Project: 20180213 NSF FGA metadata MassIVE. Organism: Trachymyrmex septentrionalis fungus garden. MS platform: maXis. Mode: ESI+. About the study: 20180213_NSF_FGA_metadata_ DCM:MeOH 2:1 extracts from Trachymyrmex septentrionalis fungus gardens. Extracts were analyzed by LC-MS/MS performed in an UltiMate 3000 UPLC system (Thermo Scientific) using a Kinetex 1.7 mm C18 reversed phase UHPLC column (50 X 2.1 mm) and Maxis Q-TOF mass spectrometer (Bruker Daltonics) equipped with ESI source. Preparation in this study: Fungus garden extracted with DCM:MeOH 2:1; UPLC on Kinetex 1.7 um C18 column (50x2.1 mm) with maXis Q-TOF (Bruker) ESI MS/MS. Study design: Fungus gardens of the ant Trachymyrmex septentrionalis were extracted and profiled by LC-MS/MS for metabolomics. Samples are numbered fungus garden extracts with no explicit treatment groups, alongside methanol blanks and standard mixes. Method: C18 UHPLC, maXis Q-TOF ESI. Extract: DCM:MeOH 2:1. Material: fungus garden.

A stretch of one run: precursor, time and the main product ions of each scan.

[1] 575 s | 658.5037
```
658.507 [100]
546.380 [31]
434.250 [15]
405.350 [12]
547.384 [12]
546.335 [9]
549.390 [4]
434.287 [4]
656.503 [4]
161.126 [3]
435.243 [3]
250.153 [3]
314.259 [3]
547.298 [3]
323.131 [3]
340.275 [3]
547.978 [3]
521.372 [3]
```

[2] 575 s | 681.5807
```
264.128 [100]
405.363 [85]
423.348 [59]
217.157 [56]
282.276 [50]
666.633 [50]
107.089 [42]
648.622 [39]
177.131 [34]
203.146 [33]
191.185 [32]
175.148 [30]
424.348 [30]
201.160 [29]
424.376 [28]
205.201 [27]
241.207 [27]
265.269 [27]
```

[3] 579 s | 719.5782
```
719.582 [100]
717.582 [5]
575.507 [4]
681.616 [4]
462.210 [4]
405.359 [4]
98.107 [4]
197.131 [3]
342.214 [3]
109.105 [3]
295.207 [3]
283.201 [3]
666.799 [3]
178.164 [3]
123.098 [3]
717.436 [3]
139.115 [3]
142.947 [3]
```

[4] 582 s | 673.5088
```
177.090 [100]
337.234 [36]
193.124 [29]
575.505 [19]
265.181 [14]
425.335 [14]
497.381 [14]
338.245 [10]
576.508 [10]
178.088 [10]
313.274 [7]
194.134 [4]
263.240 [4]
97.096 [4]
266.191 [4]
409.286 [4]
281.210 [4]
498.394 [3]
```

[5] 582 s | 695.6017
```
575.507 [100]
597.466 [84]
421.354 [60]
599.483 [56]
693.565 [48]
120.968 [45]
207.174 [45]
407.345 [40]
189.169 [39]
576.475 [37]
232.177 [33]
153.093 [33]
231.173 [33]
177.167 [32]
191.182 [32]
679.623 [29]
173.139 [27]
123.074 [26]
```

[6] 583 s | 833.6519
```
663.516 [100]
121.128 [98]
831.622 [81]
575.551 [81]
516.138 [78]
167.056 [73]
137.134 [69]
221.167 [69]
667.009 [69]
371.185 [69]
804.412 [68]
555.442 [67]
774.488 [63]
233.072 [62]
594.533 [62]
259.116 [61]
110.101 [60]
390.162 [60]
```

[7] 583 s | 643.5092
```
177.087 [100]
193.118 [60]
337.228 [32]
337.186 [10]
178.089 [9]
497.380 [9]
497.317 [8]
179.103 [5]
209.149 [5]
338.223 [5]
338.249 [5]
353.270 [4]
497.424 [4]
265.174 [3]
96.096 [3]
409.203 [3]
249.133 [3]
499.402 [2]
```

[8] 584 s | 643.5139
```
177.088 [100]
193.117 [44]
337.233 [38]
265.177 [18]
338.224 [15]
497.372 [15]
498.382 [10]
178.087 [7]
365.184 [6]
194.120 [5]
283.109 [5]
338.256 [5]
514.286 [5]
640.877 [5]
299.800 [4]
236.174 [4]
96.059 [4]
538.380 [4]
```

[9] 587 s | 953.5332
```
563.224 [100]
731.416 [48]
619.278 [40]
675.345 [35]
619.320 [33]
620.285 [29]
564.213 [26]
564.261 [25]
731.375 [23]
163.121 [20]
164.105 [16]
732.462 [16]
711.260 [15]
767.361 [15]
201.115 [12]
563.293 [12]
717.546 [12]
416.166 [11]
```

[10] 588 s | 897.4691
```
563.231 [100]
564.235 [60]
619.295 [50]
675.343 [45]
676.354 [28]
415.175 [24]
219.177 [22]
565.251 [15]
163.116 [14]
620.302 [13]
712.274 [12]
731.397 [12]
362.157 [12]
768.323 [11]
149.142 [10]
108.061 [10]
149.052 [10]
621.290 [9]
```

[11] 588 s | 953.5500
```
563.225 [100]
619.287 [91]
564.235 [83]
731.409 [83]
732.425 [37]
675.346 [36]
471.248 [30]
620.312 [22]
676.342 [22]
163.107 [22]
712.256 [19]
205.110 [19]
569.305 [17]
712.306 [17]
219.094 [16]
565.210 [16]
415.168 [15]
734.477 [14]
```

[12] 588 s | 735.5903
```
391.257 [100]
521.395 [64]
279.128 [60]
409.269 [35]
233.124 [26]
651.541 [26]
392.280 [25]
409.233 [20]
391.211 [19]
732.403 [17]
539.395 [17]
652.535 [17]
363.252 [16]
392.243 [15]
297.145 [14]
651.501 [13]
335.270 [11]
251.142 [11]
```
